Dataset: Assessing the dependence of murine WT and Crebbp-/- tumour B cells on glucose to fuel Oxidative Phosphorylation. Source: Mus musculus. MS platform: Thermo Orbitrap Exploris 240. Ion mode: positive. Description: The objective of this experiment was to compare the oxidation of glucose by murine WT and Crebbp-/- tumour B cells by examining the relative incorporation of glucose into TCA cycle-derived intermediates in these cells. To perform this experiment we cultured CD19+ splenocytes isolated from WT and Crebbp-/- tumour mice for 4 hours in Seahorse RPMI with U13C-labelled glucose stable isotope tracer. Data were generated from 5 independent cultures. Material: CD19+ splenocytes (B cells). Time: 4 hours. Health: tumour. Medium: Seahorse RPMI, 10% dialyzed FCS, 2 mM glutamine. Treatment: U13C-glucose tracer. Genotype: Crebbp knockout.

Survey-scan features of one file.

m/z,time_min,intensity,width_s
125.071,7.56,6.3e4,82
271.227,7.56,5.2e4,14
570.180,7.58,5.0e5,11
235.077,7.58,6.3e4,20
214.127,7.58,5.9e4,25
420.161,7.58,5.4e4,8
110.060,7.58,5.2e4,56
212.075,7.58,4.9e4,9
781.268,7.58,4.9e4,7
110.071,7.59,1.4e5,46
855.840,7.59,1.0e5,19
492.238,7.59,7.1e4,34
180.102,7.59,6.2e4,48
856.042,7.59,5.7e4,12
381.074,7.61,2.2e5,9
592.162,7.61,8.9e4,10
413.119,7.61,6.1e4,6
234.069,7.61,5.5e4,17
236.073,7.62,3.8e5,22
507.673,7.62,1.1e5,11
212.109,7.62,1.1e5,15
216.066,7.62,1.1e5,21
85.076,7.62,6.4e4,6
448.164,7.62,6.2e4,17
285.148,7.62,5.6e4,23
170.081,7.62,5.5e4,13
181.122,7.62,4.8e4,9
339.621,7.64,3.6e5,21
170.058,7.64,2.4e5,8
129.066,7.64,2.1e5,14
291.069,7.64,1.6e5,13
106.086,7.64,1.5e5,13
406.189,7.64,1.5e5,9
616.287,7.64,8.2e4,17
256.059,7.64,8.1e4,10
397.184,7.64,7.5e4,12
149.023,7.64,5.7e4,7
201.112,7.64,5.1e4,5
166.975,7.66,7.2e4,9
236.081,7.66,6.7e4,32
463.135,7.66,6.6e4,7
467.147,7.66,6.4e4,10
234.085,7.66,6.2e4,13
151.087,7.66,5.1e4,7
336.613,7.66,4.8e4,10
146.118,7.67,7.3e5,11
118.086,7.67,7.2e5,4
275.091,7.67,1.4e5,11
445.667,7.67,1.2e5,21
290.035,7.67,1.1e5,10
461.130,7.67,5.6e4,8
338.342,7.67,4.7e4,10
511.733,7.69,1.5e5,9
551.211,7.69,8.5e4,9
212.033,7.69,8.4e4,13
274.057,7.69,7.6e4,9
186.222,7.69,5.6e4,13
181.097,7.69,5.6e4,98
335.158,7.69,5.5e4,8
100.078,7.69,4.9e4,16
217.130,7.70,1.0e6,8
405.200,7.70,3.4e5,16
110.027,7.70,2.8e5,8
321.115,7.70,6.1e4,5
408.369,7.70,5.8e4,13
281.150,7.70,4.6e4,9
340.123,7.72,9.9e4,12
405.209,7.72,9.6e4,8
178.059,7.72,7.2e4,16
174.112,7.72,5.0e4,7
238.107,7.73,6.4e4,16
103.087,7.73,5.5e4,14
131.053,7.75,7.3e5,4
461.139,7.75,3.0e5,30
218.133,7.75,1.1e5,9
613.216,7.75,8.5e4,18
550.709,7.77,1.6e5,16
396.111,7.77,9.6e4,9
147.050,7.77,9.2e4,8
289.139,7.77,7.2e4,81
117.102,7.77,6.5e4,31
339.170,7.77,5.8e4,35
656.253,7.78,8.0e5,20
402.128,7.78,4.3e5,9
367.165,7.78,2.4e5,26
591.234,7.78,2.0e5,9
210.072,7.78,1.4e5,12
189.123,7.78,1.2e5,7
423.647,7.78,8.9e4,11
304.103,7.78,8.6e4,6
399.120,7.78,8.3e4,8
353.075,7.78,7.2e4,5
226.180,7.78,7.0e4,63
257.165,7.78,5.3e4,20
434.167,7.78,4.7e4,8
147.072,7.80,5.7e5,5
147.071,7.80,3.5e5,6
226.050,7.80,1.6e5,12
152.093,7.80,1.4e5,20
380.134,7.80,1.3e5,11
499.144,7.80,1.1e5,6
548.198,7.80,1.1e5,6
147.102,7.80,9.2e4,4
340.619,7.80,8.9e4,15
391.131,7.80,8.0e4,8
262.144,7.80,5.9e4,12
409.647,7.80,5.3e4,6
168.113,7.80,5.0e4,29
496.675,7.80,4.9e4,7
198.112,7.80,4.8e4,30
286.238,7.80,4.7e4,13
191.040,7.81,4.9e5,10
185.032,7.81,3.5e5,10
331.093,7.81,2.2e5,7
461.184,7.81,2.1e5,5
526.203,7.81,1.5e5,8
198.124,7.81,1.2e5,77
388.129,7.81,1.1e5,6
427.154,7.81,9.9e4,20
188.092,7.81,9.8e4,34
855.741,7.81,8.7e4,6
564.162,7.81,7.1e4,7
529.287,7.81,6.3e4,13
80.050,7.81,6.2e4,6
212.072,7.81,6.2e4,11
202.107,7.81,5.9e4,32
634.271,7.81,4.7e4,6
380.146,7.83,8.6e5,10
148.074,7.83,7.7e5,6
315.128,7.83,6.0e5,8
164.143,7.83,5.1e5,21
151.048,7.83,2.9e5,10
152.032,7.83,2.7e5,10
477.162,7.83,2.4e5,6
223.144,7.83,2.4e5,45
315.115,7.83,2.2e5,6
542.181,7.83,2.2e5,7
337.110,7.83,1.7e5,8
225.054,7.83,1.6e5,8
337.097,7.83,1.3e5,8
220.133,7.83,1.0e5,182
420.638,7.83,8.3e4,11
591.222,7.83,6.9e4,8
192.159,7.83,6.8e4,33
592.238,7.83,6.6e4,9
505.161,7.83,6.5e4,9
359.162,7.83,6.0e4,12
483.166,7.83,5.8e4,6
388.342,7.83,4.7e4,9
293.146,7.84,4.7e5,7
340.154,7.84,1.6e5,7
212.139,7.84,9.5e4,7
131.047,7.84,8.4e4,8
416.028,7.84,7.3e4,27
136.087,7.84,5.7e4,54
436.142,7.84,4.7e4,5
672.227,7.84,4.7e4,12
147.053,7.86,1.2e5,6
447.169,7.86,1.2e5,6
147.087,7.86,1.1e5,8
485.128,7.86,8.5e4,6
505.222,7.86,6.7e4,18
339.059,7.86,6.2e4,7
119.090,7.86,5.7e4,20
175.133,7.86,5.7e4,11
110.060,7.86,5.4e4,30
251.103,7.86,5.1e4,8
172.153,7.86,4.7e4,11
146.092,7.87,1.6e5,7
301.112,7.87,1.2e5,6
323.094,7.87,1.1e5,6
463.146,7.87,1.1e5,6
290.073,7.87,5.6e4,16
317.077,7.89,1.4e5,7
301.099,7.89,1.0e5,6
98.060,7.89,9.3e4,13
528.165,7.89,9.2e4,7
512.187,7.89,8.0e4,6
146.980,7.89,6.8e4,27
392.112,7.89,5.2e4,6
88.076,7.90,2.4e5,110
388.113,7.90,1.8e5,10
212.034,7.90,8.3e4,11
252.049,7.90,8.1e4,30
449.130,7.90,8.0e4,6
134.058,7.90,7.6e4,8
576.194,7.90,6.5e4,8
433.153,7.90,6.4e4,5
349.067,7.90,5.0e4,6
155.043,7.92,5.6e5,6
212.089,7.92,4.9e5,19
177.025,7.92,3.6e5,9
87.055,7.92,3.4e5,9
116.034,7.92,1.1e5,9
303.061,7.92,1.0e5,6
287.084,7.92,8.2e4,6
431.065,7.92,6.4e4,8
329.280,7.92,6.1e4,66
281.150,7.92,5.5e4,8
328.202,7.92,5.2e4,35
353.087,7.94,1.0e6,10
564.175,7.94,7.2e5,9
344.149,7.94,4.1e5,8
637.136,7.94,1.9e5,8
375.069,7.94,1.3e5,8
366.131,7.94,1.0e5,6
366.118,7.94,9.2e4,9
351.080,7.94,8.4e4,10
514.149,7.94,8.0e4,6
212.076,7.94,7.5e4,7
82.053,7.94,6.3e4,8
72.081,7.94,5.6e4,28
144.102,7.94,4.8e4,13
370.052,7.95,2.5e5,9
426.048,7.95,1.5e5,8
642.153,7.95,1.2e5,8
352.084,7.95,1.1e5,11
563.172,7.95,9.0e4,7
502.728,7.95,8.5e4,26
196.057,7.95,8.2e4,8
586.157,7.95,7.5e4,6
181.097,7.95,5.4e4,26
171.149,7.97,3.4e5,529
581.141,7.97,8.9e4,12
382.096,7.97,7.0e4,8
686.201,7.98,5.5e4,6
144.066,7.98,5.3e4,34
114.055,7.98,4.7e4,8
669.134,8.00,4.4e5,11
144.982,8.00,1.5e5,31
674.150,8.00,1.4e5,11
691.116,8.00,5.8e4,4
117.102,8.00,5.3e4,28
223.116,8.00,5.0e4,18
101.079,8.01,3.4e5,24
290.035,8.01,9.7e4,7
439.211,8.01,7.1e4,73
668.130,8.01,6.5e4,13
256.059,8.01,6.0e4,7
89.071,8.01,5.0e4,18
406.223,8.01,4.9e4,31
664.117,8.03,4.6e5,12
147.092,8.03,3.1e5,198
301.143,8.03,1.5e5,9
275.091,8.03,9.3e4,11
143.082,8.03,6.3e4,16
104.074,8.03,6.3e4,6
105.067,8.03,5.8e4,5
262.144,8.03,5.5e4,10
226.107,8.03,5.1e4,10
241.216,8.04,6.1e4,30
406.203,8.04,5.5e4,8
675.153,8.04,4.9e4,12
541.161,8.06,5.1e5,10
313.108,8.06,2.5e5,11
306.075,8.06,9.7e4,11
637.157,8.06,9.3e4,7
309.089,8.06,8.5e4,14
332.562,8.06,7.2e4,13
179.048,8.06,6.4e4,8
198.120,8.06,5.9e4,14
175.133,8.06,5.3e4,14
274.057,8.06,5.3e4,9
346.038,8.06,4.9e4,7
133.061,8.08,7.6e5,6
178.123,8.08,2.3e5,22
352.055,8.08,2.0e5,11
486.281,8.08,2.0e5,9
128.071,8.08,1.3e5,118
615.175,8.08,1.1e5,7
563.143,8.08,8.2e4,12
186.124,8.09,7.7e5,402
105.068,8.09,7.6e4,6
208.133,8.09,7.0e4,130
230.175,8.09,4.9e4,19
103.087,8.11,2.8e5,6
98.071,8.11,2.5e5,6
521.174,8.11,1.1e5,14
541.148,8.11,8.0e4,10
211.169,8.11,5.6e4,15
421.174,8.11,5.6e4,12
123.055,8.12,1.3e5,45
346.047,8.12,1.1e5,12
493.091,8.12,1.0e5,12
132.056,8.12,8.5e4,4
335.090,8.12,8.2e4,8
227.200,8.12,5.7e4,23
106.050,8.14,7.4e5,4
329.174,8.14,1.3e5,8
381.118,8.14,9.9e4,13
211.057,8.14,8.6e4,15
361.183,8.14,6.8e4,7
477.114,8.14,6.2e4,10
118.086,8.15,1.0e6,271
151.070,8.15,6.7e5,4
172.153,8.15,5.1e4,19
182.085,8.15,5.0e4,7
148.056,8.17,2.2e5,5
212.053,8.17,1.5e5,12
102.091,8.17,5.7e4,42
174.113,8.17,5.7e4,10
148.035,8.17,5.6e4,7
106.050,8.18,9.6e5,6
213.092,8.18,2.9e5,30
132.057,8.18,2.5e5,5
107.053,8.18,2.2e5,8
226.038,8.18,1.7e5,8
251.054,8.18,1.2e5,16
225.123,8.18,7.8e4,28
426.182,8.18,7.6e4,12
502.096,8.18,7.2e4,7
336.148,8.18,6.3e4,15
545.152,8.18,5.8e4,6
76.039,8.20,6.1e5,7
403.112,8.20,2.0e5,10
149.058,8.20,1.7e5,9
528.171,8.20,1.2e5,10
464.136,8.20,1.0e5,6
78.046,8.20,9.6e4,7
290.072,8.20,8.0e4,9
394.190,8.20,7.1e4,18
119.070,8.20,6.9e4,22
207.998,8.20,5.0e4,10
151.071,8.21,1.0e6,6
333.061,8.21,2.9e5,10
480.114,8.21,2.8e5,8
227.034,8.21,1.6e5,17
295.114,8.21,1.4e5,7
530.271,8.21,1.3e5,8
240.171,8.21,7.4e4,6
438.179,8.21,5.9e4,6
272.113,8.21,5.8e4,12
251.103,8.21,5.8e4,6
255.196,8.21,5.8e4,86
175.108,8.21,5.5e4,13
199.133,8.21,5.5e4,42
88.039,8.21,5.1e4,5
302.139,8.21,4.9e4,23
213.095,8.23,8.4e5,39
212.088,8.23,7.9e5,23
192.024,8.23,4.9e5,11
131.053,8.23,4.1e5,8
317.083,8.23,3.8e5,8
148.057,8.23,2.5e5,4
132.057,8.23,2.3e5,4
109.060,8.23,1.6e5,8
317.096,8.23,1.5e5,6
339.065,8.23,1.4e5,10
108.057,8.23,1.2e5,8
193.095,8.23,1.1e5,13
109.076,8.23,1.1e5,100
361.060,8.23,1.1e5,8
148.080,8.23,9.1e4,5
315.301,8.23,9.1e4,73
157.097,8.23,8.6e4,35
425.188,8.23,8.3e4,17
175.119,8.23,7.1e4,73
149.060,8.23,6.5e4,12
383.205,8.23,6.4e4,14
169.097,8.23,6.4e4,16
615.262,8.23,5.5e4,9
170.042,8.24,3.0e5,8
148.057,8.24,2.9e5,9
544.149,8.24,1.3e5,10
212.111,8.24,1.1e5,11
216.066,8.24,8.2e4,7
361.144,8.24,7.4e4,8
131.034,8.24,7.0e4,10
249.108,8.24,6.7e4,6
355.043,8.24,6.7e4,13
416.028,8.24,6.6e4,7
381.130,8.26,1.4e5,12
397.095,8.26,9.5e4,13
425.179,8.28,2.9e5,17
252.049,8.28,9.9e4,10
133.061,8.28,7.5e4,5
382.201,8.29,2.9e5,40
118.061,8.29,1.5e5,6
375.091,8.29,1.2e5,9
325.610,8.29,1.1e5,12
397.184,8.29,1.0e5,8
405.173,8.29,8.6e4,28
461.139,8.31,3.1e5,7
353.109,8.31,2.8e5,7
495.120,8.31,1.5e5,10
184.107,8.31,1.4e5,6
369.074,8.31,1.1e5,6
263.146,8.31,9.0e4,16
419.316,8.31,5.9e4,11
656.253,8.32,6.7e5,6
126.055,8.32,9.7e4,18
353.096,8.32,9.6e4,7
245.150,8.32,9.2e4,49
475.135,8.32,8.8e4,12
265.080,8.34,1.4e5,7
98.984,8.34,1.2e5,7
513.139,8.34,1.0e5,14
91.785,8.34,8.1e4,4
76.076,8.34,6.9e4,29
685.204,8.34,6.7e4,10
